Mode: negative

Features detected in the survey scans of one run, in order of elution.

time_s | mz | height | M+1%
705 | 210.825 | 3.0e0 | -
706 | 162.843 | 2.2e1 | -
706 | 136.893 | 1.5e1 | -
706 | 137.013 | 2.9e1 | -
706 | 200.855 | 7.1e0 | -
707 | 100.932 | 3.3e1 | -
707 | 118.897 | 8.1e0 | -
707 | 207.834 | 8.1e0 | -
707 | 126.936 | 4.1e0 | -
708 | 174.831 | 1.2e1 | -
708 | 162.987 | 1.1e1 | -
709 | 172.865 | 1.1e1 | -
709 | 118.990 | 7.9e0 | -
709 | 102.949 | 1.6e1 | -
710 | 405.272 | 2.1e1 | -
710 | 118.930 | 1.3e1 | -
710 | 182.870 | 7.2e0 | -
710 | 187.850 | 4.1e0 | -
710 | 127.874 | 1.6e1 | -
710 | 207.839 | 9.1e0 | -
711 | 134.895 | 3.0e1 | -
711 | 183.017 | 1.0e1 | -
711 | 118.908 | 9.4e0 | -
711 | 125.876 | 2.8e1 | -
711 | 165.912 | 3.0e0 | -
712 | 265.149 | 3.7e1 | -
712 | 134.987 | 1.1e1 | -
712 | 112.988 | 9.1e0 | -
712 | 114.931 | 7.6e0 | -
712 | 188.858 | 5.9e0 | -
712 | 125.932 | 1.5e1 | -
712 | 143.992 | 5.1e0 | -
713 | 187.978 | 9.7e0 | -
713 | 197.814 | 3.2e1 | -
713 | 136.893 | 1.3e1 | -
713 | 101.930 | 9.1e0 | -
714 | 485.291 | 1.7e1 | -
714 | 405.275 | 2.9e1 | -
715 | 199.855 | 1.6e1 | -
715 | 146.939 | 1.1e1 | -
716 | 178.976 | 8.1e0 | -
716 | 183.016 | 1.3e1 | -
717 | 125.875 | 2.4e1 | -
717 | 705.462 | 6.1e0 | -
717 | 123.900 | 5.1e0 | -
717 | 176.828 | 5.1e0 | -
717 | 197.810 | 2.7e1 | -
718 | 136.904 | 1.0e1 | -
719 | 485.283 | 1.9e1 | -
719 | 172.834 | 1.9e1 | -
719 | 144.930 | 9.1e0 | -
720 | 134.899 | 2.2e1 | -
720 | 141.870 | 1.3e1 | -
720 | 180.860 | 1.1e1 | -
720 | 118.993 | 9.1e0 | -
721 | 195.813 | 2.7e1 | -
721 | 125.931 | 1.8e1 | -
721 | 311.181 | 1.6e1 | -
721 | 118.924 | 9.1e0 | -
721 | 707.464 | 7.4e0 | -
721 | 178.986 | 7.1e0 | -
722 | 173.883 | 1.1e1 | -
722 | 114.932 | 7.1e0 | -
722 | 113.931 | 5.1e0 | -
722 | 125.876 | 2.7e1 | -
722 | 101.927 | 7.6e0 | -
723 | 155.870 | 9.1e0 | -
723 | 102.951 | 1.6e1 | -
723 | 406.276 | 1.1e1 | -
724 | 117.929 | 2.5e1 | -
724 | 465.344 | 5.1e0 | -
725 | 134.894 | 2.7e1 | -
726 | 146.936 | 6.2e0 | -
726 | 160.841 | 2.8e1 | -
726 | 162.839 | 1.9e1 | -
726 | 189.866 | 9.1e0 | -
726 | 144.925 | 9.1e0 | -
726 | 159.866 | 6.1e0 | -
727 | 160.846 | 2.5e1 | -
727 | 178.979 | 1.4e1 | -
727 | 163.872 | 7.1e0 | -
728 | 101.940 | 9.6e0 | -
728 | 128.924 | 4.1e0 | -
728 | 134.899 | 2.4e1 | -
728 | 229.020 | 3.0e0 | -
729 | 168.842 | 1.8e1 | -
729 | 172.836 | 2.5e1 | -
729 | 325.187 | 9.1e0 | -
730 | 117.928 | 3.1e1 | -
730 | 485.289 | 1.7e1 | -
730 | 134.984 | 1.1e1 | -
730 | 164.840 | 9.1e0 | -
731 | 197.814 | 2.3e1 | -
731 | 102.952 | 1.9e1 | -
731 | 272.794 | 7.1e0 | -
731 | 125.877 | 2.4e1 | -
732 | 143.867 | 6.2e0 | -
732 | 125.874 | 2.8e1 | -
732 | 199.805 | 1.7e1 | -
732 | 198.862 | 5.1e0 | -
733 | 146.937 | 7.2e0 | -
733 | 135.899 | 5.1e0 | -
733 | 100.933 | 3.4e1 | -
733 | 134.989 | 7.1e0 | -
734 | 162.845 | 3.1e1 | -
734 | 160.841 | 1.8e1 | -
734 | 114.938 | 1.3e1 | -
734 | 101.925 | 7.1e0 | -
734 | 112.985 | 6.1e0 | -
735 | 168.836 | 1.8e1 | -
735 | 118.993 | 8.7e0 | -
735 | 206.972 | 1.3e1 | -
735 | 183.016 | 9.1e0 | -
736 | 173.874 | 1.1e1 | -
736 | 405.268 | 2.4e1 | -
736 | 102.951 | 1.7e1 | -
736 | 174.872 | 6.5e0 | -
737 | 405.276 | 2.0e1 | -
737 | 311.176 | 2.8e1 | -
737 | 178.980 | 7.1e0 | -
737 | 126.934 | 7.1e0 | -
738 | 197.810 | 3.0e1 | -
738 | 176.835 | 5.9e0 | -
738 | 127.873 | 1.8e1 | -
739 | 199.809 | 1.4e1 | -
739 | 134.992 | 7.1e0 | -
739 | 265.149 | 9.9e0 | -
739 | 173.869 | 6.1e0 | -
739 | 207.841 | 6.1e0 | -
739 | 741.487 | 5.1e0 | -
741 | 172.836 | 2.6e1 | -
741 | 187.858 | 7.1e0 | -
741 | 125.930 | 1.6e1 | -
741 | 112.985 | 1.2e1 | -
742 | 175.866 | 5.1e0 | -
742 | 152.903 | 4.0e0 | -
743 | 164.840 | 9.1e0 | -
743 | 486.301 | 1.1e1 | -
744 | 102.948 | 1.6e1 | -
744 | 206.972 | 1.1e1 | -
744 | 405.274 | 2.9e1 | -
745 | 144.921 | 8.9e0 | -
746 | 195.819 | 2.1e1 | -
746 | 161.866 | 1.1e1 | -
747 | 309.184 | 1.4e1 | -
747 | 485.295 | 3.5e1 | -
747 | 200.856 | 9.1e0 | -
747 | 135.898 | 7.8e0 | -
748 | 117.929 | 2.8e1 | -
748 | 709.533 | 4.1e0 | -
748 | 123.905 | 6.1e0 | -
749 | 162.984 | 1.2e1 | -
749 | 127.874 | 2.2e1 | -
749 | 177.844 | 6.1e0 | -
750 | 143.872 | 4.1e0 | -
750 | 103.917 | 6.1e0 | -
750 | 518.966 | 4.1e0 | -
751 | 195.812 | 2.0e1 | -
751 | 405.280 | 3.2e1 | -
751 | 183.018 | 1.1e1 | -
752 | 160.845 | 2.3e1 | -
752 | 112.987 | 1.0e1 | -
752 | 429.782 | 8.7e0 | -
752 | 179.848 | 6.1e0 | -
752 | 128.935 | 5.1e0 | -
752 | 125.875 | 2.7e1 | -
752 | 113.928 | 8.1e0 | -
753 | 172.831 | 2.8e1 | -
753 | 199.850 | 1.4e1 | -
753 | 162.980 | 1.0e1 | -
754 | 151.869 | 5.1e0 | -
754 | 706.446 | 6.1e0 | -
755 | 162.846 | 2.4e1 | -
755 | 187.980 | 6.8e0 | -
755 | 518.976 | 5.1e0 | -
756 | 174.834 | 1.1e1 | -
756 | 197.808 | 2.5e1 | -
756 | 153.873 | 6.1e0 | -
757 | 168.841 | 2.3e1 | -
757 | 486.280 | 1.4e1 | -
758 | 485.284 | 4.3e1 | -
758 | 137.010 | 3.0e1 | -
758 | 127.876 | 1.6e1 | -
758 | 141.868 | 1.1e1 | -
758 | 118.926 | 8.8e0 | -
758 | 102.946 | 1.6e1 | -
758 | 207.837 | 1.1e1 | -
758 | 216.856 | 8.1e0 | -
759 | 125.877 | 2.6e1 | -
759 | 172.834 | 3.2e1 | -
759 | 293.186 | 7.1e0 | -
760 | 150.914 | 4.5e0 | -
761 | 205.844 | 8.3e0 | -
762 | 197.812 | 2.4e1 | -
762 | 206.977 | 1.1e1 | -
762 | 118.995 | 5.7e0 | -
762 | 187.849 | 4.7e0 | -
762 | 405.271 | 2.7e1 | -
762 | 161.874 | 1.1e1 | -
762 | 146.939 | 8.1e0 | -
